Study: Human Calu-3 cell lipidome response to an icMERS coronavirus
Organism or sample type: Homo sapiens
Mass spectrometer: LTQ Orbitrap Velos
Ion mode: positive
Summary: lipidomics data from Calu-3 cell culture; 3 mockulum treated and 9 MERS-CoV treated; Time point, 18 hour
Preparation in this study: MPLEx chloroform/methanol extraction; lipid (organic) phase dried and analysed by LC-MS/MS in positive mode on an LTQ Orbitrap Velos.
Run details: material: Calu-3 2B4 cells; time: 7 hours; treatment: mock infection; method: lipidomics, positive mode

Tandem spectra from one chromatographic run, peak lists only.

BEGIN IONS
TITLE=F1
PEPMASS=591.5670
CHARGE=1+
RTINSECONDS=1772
307.237 100
308.198 57
574.479 44
573.442 44
306.234 36
531.484 22
533.465 12
507.131 11
532.716 9
506.116 9
582.724 8
505.412 8
503.544 7
547.518 7
575.397 7
515.200 5
580.676 5
421.080 5
END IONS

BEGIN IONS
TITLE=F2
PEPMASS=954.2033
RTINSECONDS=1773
580.166 100
598.163 22
339.957 12
936.579 5
552.216 4
937.241 4
579.242 3
END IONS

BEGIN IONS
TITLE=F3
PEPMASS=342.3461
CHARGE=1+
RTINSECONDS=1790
201.127 100
289.098 64
173.095 19
128.953 11
296.329 11
104.992 9
219.138 7
175.113 5
323.312 5
219.894 4
END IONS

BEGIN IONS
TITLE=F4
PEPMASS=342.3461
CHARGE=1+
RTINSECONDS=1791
201.151 100
327.217 47
326.285 22
289.141 19
298.302 11
284.255 10
263.138 7
219.102 7
244.096 6
316.292 5
177.003 5
287.242 5
173.170 5
232.249 5
243.059 4
231.193 4
272.178 4
203.106 4
END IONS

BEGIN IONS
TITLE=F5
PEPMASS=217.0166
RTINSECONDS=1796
157.020 100
155.071 69
173.070 49
199.159 47
157.922 19
175.889 17
175.135 12
111.101 6
171.120 6
198.225 6
114.951 5
167.121 5
147.031 4
119.060 4
129.011 4
114.046 3
END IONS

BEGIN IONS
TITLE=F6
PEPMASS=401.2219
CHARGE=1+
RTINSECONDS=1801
345.147 100
383.267 21
346.104 9
311.343 5
384.356 5
365.345 4
371.399 4
301.298 3
392.712 3
289.192 2
END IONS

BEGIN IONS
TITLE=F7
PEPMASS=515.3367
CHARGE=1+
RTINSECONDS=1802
459.264 100
441.253 33
403.201 27
128.953 7
347.139 6
385.192 4
294.031 3
129.992 3
196.876 3
288.268 3
288.209 3
132.052 3
116.064 3
217.774 3
93.129 2
493.026 2
END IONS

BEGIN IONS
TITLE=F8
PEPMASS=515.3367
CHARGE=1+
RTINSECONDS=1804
459.327 100
441.354 29
497.391 28
455.270 7
496.721 6
457.330 5
430.325 5
498.417 4
431.252 4
367.387 3
458.492 2
487.252 2
473.398 2
472.234 2
END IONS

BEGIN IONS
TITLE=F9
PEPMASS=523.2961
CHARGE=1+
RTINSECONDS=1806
401.168 100
325.124 46
116.930 17
221.065 14
193.007 11
505.356 9
309.217 7
445.280 4
399.874 3
114.986 2
297.205 2
463.303 2
END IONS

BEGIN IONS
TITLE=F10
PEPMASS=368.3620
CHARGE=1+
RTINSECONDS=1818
340.352 100
350.299 40
351.352 10
324.381 6
332.367 5
341.320 5
286.859 4
308.266 3
309.120 3
327.187 3
322.334 2
206.935 2
125.123 2
310.966 2
END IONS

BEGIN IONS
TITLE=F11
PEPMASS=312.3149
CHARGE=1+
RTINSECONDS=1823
295.244 100
277.237 50
294.266 45
276.218 24
275.210 6
227.180 3
256.198 3
199.166 3
178.127 3
213.099 3
255.197 2
150.077 2
185.101 2
228.196 2
242.153 2
111.010 2
179.167 2
128.070 2
END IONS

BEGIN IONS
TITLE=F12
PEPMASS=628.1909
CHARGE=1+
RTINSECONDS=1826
371.135 100
223.014 40
445.182 34
355.095 31
593.321 17
610.638 17
611.513 16
341.325 15
543.064 10
569.658 10
342.372 8
207.020 8
609.925 8
592.492 8
568.466 7
444.430 5
585.204 5
565.673 5
END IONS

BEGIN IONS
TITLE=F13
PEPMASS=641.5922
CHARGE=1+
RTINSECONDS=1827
623.556 100
582.510 53
624.370 43
557.376 29
556.205 26
585.265 23
581.483 19
583.373 18
597.548 17
522.555 17
509.515 14
584.087 13
606.003 13
337.290 13
594.756 11
529.185 11
531.275 11
455.357 11
END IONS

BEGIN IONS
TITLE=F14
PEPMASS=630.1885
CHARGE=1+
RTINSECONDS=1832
612.597 100
373.090 98
371.112 74
595.215 70
223.011 67
372.109 57
447.209 55
613.497 43
357.185 33
611.645 29
445.191 28
446.215 27
225.096 27
569.302 24
544.659 24
517.569 22
586.133 21
572.381 19
END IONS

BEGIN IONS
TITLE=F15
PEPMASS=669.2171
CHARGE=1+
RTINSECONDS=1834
651.532 100
611.310 35
295.281 31
650.620 31
652.454 26
584.028 21
626.540 21
475.331 21
585.147 18
483.798 18
642.101 17
564.897 17
610.496 17
595.280 16
609.614 15
384.380 14
593.330 14
341.111 14
END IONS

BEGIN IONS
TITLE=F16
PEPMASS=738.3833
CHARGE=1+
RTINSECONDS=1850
695.422 100
548.275 85
720.582 15
721.485 10
694.572 9
654.125 9
652.938 8
549.301 7
680.912 6
640.930 5
678.513 4
664.434 4
722.750 4
691.316 4
682.545 4
680.002 3
629.107 3
532.388 3
END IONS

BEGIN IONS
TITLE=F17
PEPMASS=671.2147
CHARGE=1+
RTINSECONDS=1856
653.564 100
573.678 80
586.348 60
551.493 49
611.565 48
627.308 45
652.774 39
559.462 34
597.228 32
496.417 30
654.553 30
477.195 29
641.273 26
386.682 26
583.526 24
530.508 24
589.366 23
613.495 23
END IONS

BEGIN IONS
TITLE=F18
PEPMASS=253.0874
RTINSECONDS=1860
235.139 100
211.017 69
194.994 64
193.039 39
59.000 24
236.242 21
196.133 21
217.174 21
207.244 12
151.085 8
179.205 6
168.940 6
135.105 5
174.976 5
138.100 5
194.206 5
197.238 4
125.039 4
END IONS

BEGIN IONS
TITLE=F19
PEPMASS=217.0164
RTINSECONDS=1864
157.069 100
173.068 67
199.124 63
155.060 37
175.128 19
176.127 13
189.186 8
115.046 8
128.945 5
60.009 4
200.184 3
114.138 3
158.048 3
133.138 3
158.997 2
END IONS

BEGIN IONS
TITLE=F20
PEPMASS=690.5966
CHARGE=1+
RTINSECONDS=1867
672.603 100
633.485 73
632.670 43
605.363 39
673.642 34
606.249 34
184.018 33
634.381 27
661.257 26
630.450 25
631.864 24
617.346 24
645.858 22
604.008 19
616.415 16
587.337 15
602.394 15
569.292 15
END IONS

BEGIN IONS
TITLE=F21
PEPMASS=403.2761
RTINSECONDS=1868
329.234 100
136.910 18
385.334 10
330.243 2
END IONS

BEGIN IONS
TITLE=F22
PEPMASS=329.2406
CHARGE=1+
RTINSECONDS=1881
311.047 100
252.907 87
298.331 61
250.971 49
255.167 34
269.222 22
209.022 22
197.038 21
312.215 20
136.923 18
195.045 14
273.255 13
183.047 13
176.879 12
299.319 12
268.313 11
181.007 10
189.141 10
END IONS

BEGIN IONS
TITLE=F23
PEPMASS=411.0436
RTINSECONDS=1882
216.952 100
329.268 42
393.276 11
392.467 5
351.259 4
END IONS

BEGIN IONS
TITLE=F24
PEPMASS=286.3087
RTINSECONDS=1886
268.233 100
269.191 59
226.257 14
177.099 13
225.113 9
244.135 7
245.902 6
227.263 6
205.250 5
243.069 5
240.284 5
166.041 5
184.111 5
230.157 4
270.131 4
83.074 4
228.089 3
138.083 3
END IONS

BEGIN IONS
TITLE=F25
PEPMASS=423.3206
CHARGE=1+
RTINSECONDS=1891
405.337 100
382.206 35
406.298 24
363.332 21
387.343 11
361.335 11
351.303 11
404.412 9
335.270 8
377.372 8
414.846 6
349.321 5
333.364 5
137.037 4
367.298 3
319.345 3
391.466 3
341.271 3
END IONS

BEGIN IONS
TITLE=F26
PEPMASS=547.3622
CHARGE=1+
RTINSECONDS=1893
529.509 100
530.516 31
487.596 23
489.368 23
528.840 17
485.415 16
262.891 15
488.466 10
429.184 10
164.976 9
445.484 8
471.535 8
353.232 8
473.383 8
461.390 8
538.077 7
490.666 7
503.400 7
END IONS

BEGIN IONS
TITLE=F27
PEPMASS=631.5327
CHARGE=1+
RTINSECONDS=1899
519.508 100
520.508 33
476.497 20
477.469 9
364.432 8
518.509 7
613.580 6
502.495 5
347.136 5
614.553 5
573.609 4
390.439 3
571.698 2
543.559 2
END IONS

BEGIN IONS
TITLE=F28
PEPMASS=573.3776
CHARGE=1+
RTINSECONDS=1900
555.465 100
515.362 43
556.401 31
513.447 31
554.603 15
379.327 14
267.026 12
288.916 12
497.295 12
514.430 11
485.378 10
527.537 10
564.614 10
217.009 8
516.512 8
441.180 8
488.447 8
491.203 7
END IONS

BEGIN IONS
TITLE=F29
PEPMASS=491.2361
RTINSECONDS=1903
491.238 100
224.978 78
489.222 50
184.888 21
184.985 20
379.192 18
223.977 17
206.976 14
435.254 11
487.206 10
378.189 9
488.221 7
164.920 7
169.025 6
329.239 6
142.938 5
208.983 3
222.977 3
END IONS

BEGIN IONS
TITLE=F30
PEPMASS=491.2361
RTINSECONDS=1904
435.360 100
473.438 92
434.351 41
431.426 37
206.988 27
433.378 26
489.266 21
184.842 18
474.369 17
429.400 12
472.491 10
403.114 9
455.271 8
329.317 8
378.239 7
488.406 7
379.289 6
449.350 6
END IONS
